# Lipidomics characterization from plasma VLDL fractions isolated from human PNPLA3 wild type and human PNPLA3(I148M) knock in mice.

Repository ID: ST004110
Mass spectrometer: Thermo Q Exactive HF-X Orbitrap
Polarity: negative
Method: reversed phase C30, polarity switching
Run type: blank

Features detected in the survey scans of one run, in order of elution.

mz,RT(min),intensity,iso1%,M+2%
720.733,25.17,1.4e5,-,-
344.091,25.17,1.2e5,-,-
399.151,25.17,1.2e5,-,-
201.113,25.17,1.2e5,-,-
595.529,25.17,1.1e5,-,-
609.587,25.19,1.6e5,-,-
426.951,25.19,1.4e5,-,-
748.621,25.19,1.2e5,-,-
639.624,25.19,1.2e5,-,-
330.980,25.19,1.2e5,-,-
511.455,25.19,1.1e5,-,-
384.949,25.19,1.1e5,-,-
301.115,25.20,1.9e5,-,-
764.760,25.20,1.4e5,-,-
212.988,25.20,1.4e5,-,-
430.360,25.20,1.1e5,-,-
301.525,25.20,1.1e5,-,-
1366.979,25.22,1.8e5,-,-
567.498,25.22,1.7e5,-,-
736.729,25.22,1.6e5,-,-
571.519,25.22,1.4e5,-,-
1029.874,25.22,1.4e5,-,-
1238.131,25.22,1.2e5,-,-
300.976,25.22,1.2e5,-,-
373.295,25.22,1.2e5,-,-
694.958,25.22,1.1e5,-,-
467.949,25.22,1.1e5,-,-
267.011,25.22,9.8e4,-,-
1171.993,25.23,1.8e5,-,-
556.871,25.23,1.5e5,-,-
510.883,25.23,1.3e5,-,-
878.863,25.23,1.3e5,-,-
522.912,25.23,1.3e5,-,-
401.326,25.25,1.9e5,-,-
248.829,25.25,1.4e5,-,-
241.095,25.25,1.4e5,-,-
317.232,25.25,1.3e5,-,-
586.534,25.25,1.3e5,-,-
289.201,25.25,1.2e5,-,-
515.457,25.25,1.1e5,-,-
992.002,25.25,1.1e5,-,-
793.630,25.26,1.9e5,-,-
384.083,25.26,1.7e5,-,-
850.831,25.26,1.4e5,-,-
257.126,25.26,1.3e5,-,-
239.129,25.26,1.3e5,-,-
215.165,25.26,9.7e4,-,-
539.468,25.28,1.4e5,-,-
485.162,25.28,1.2e5,-,-
300.082,25.28,1.1e5,-,-
314.109,25.29,2.1e5,-,-
544.968,25.29,1.3e5,-,-
794.952,25.29,1.3e5,-,-
246.121,25.29,1.3e5,-,-
204.940,25.29,1.1e5,-,-
304.127,25.29,1.1e5,-,-
227.115,25.29,8.7e4,-,-
246.978,25.30,1.3e5,-,-
286.116,25.30,1.1e5,-,-
216.863,25.30,9.0e4,-,-
278.111,25.32,2.2e5,-,-
253.089,25.32,1.8e5,-,-
385.147,25.32,1.7e5,-,-
249.213,25.32,1.7e5,-,-
413.141,25.32,1.1e5,-,-
208.072,25.32,1.0e5,-,-
216.112,25.32,9.6e4,-,-
245.126,25.32,8.5e4,-,-
439.889,25.33,2.0e5,-,-
356.120,25.33,1.9e5,-,-
311.098,25.33,1.9e5,-,-
345.153,25.33,1.7e5,-,-
375.098,25.33,1.6e5,-,-
381.151,25.33,1.3e5,-,-
229.131,25.33,1.2e5,-,-
327.179,25.33,1.0e5,-,-
219.109,25.33,1.0e5,-,-
489.930,25.33,9.4e4,-,-
557.918,25.33,8.8e4,-,-
382.135,25.33,8.4e4,-,-
300.132,25.33,8.1e4,-,-
411.162,25.35,2.3e5,-,-
315.143,25.35,2.1e5,-,-
287.148,25.35,2.1e5,-,-
229.916,25.35,2.1e5,-,-
367.907,25.35,2.1e5,-,-
333.153,25.35,2.0e5,-,-
792.862,25.35,1.7e5,-,-
373.185,25.35,1.6e5,-,-
311.148,25.35,1.5e5,-,-
425.141,25.35,1.5e5,-,-
242.126,25.35,1.3e5,-,-
1533.955,25.35,1.2e5,-,-
233.126,25.35,1.2e5,-,-
318.142,25.35,1.2e5,-,-
275.137,25.35,1.1e5,-,-
213.099,25.35,1.1e5,-,-
244.107,25.35,1.1e5,-,-
356.169,25.35,9.6e4,-,-
860.850,25.35,9.6e4,-,-
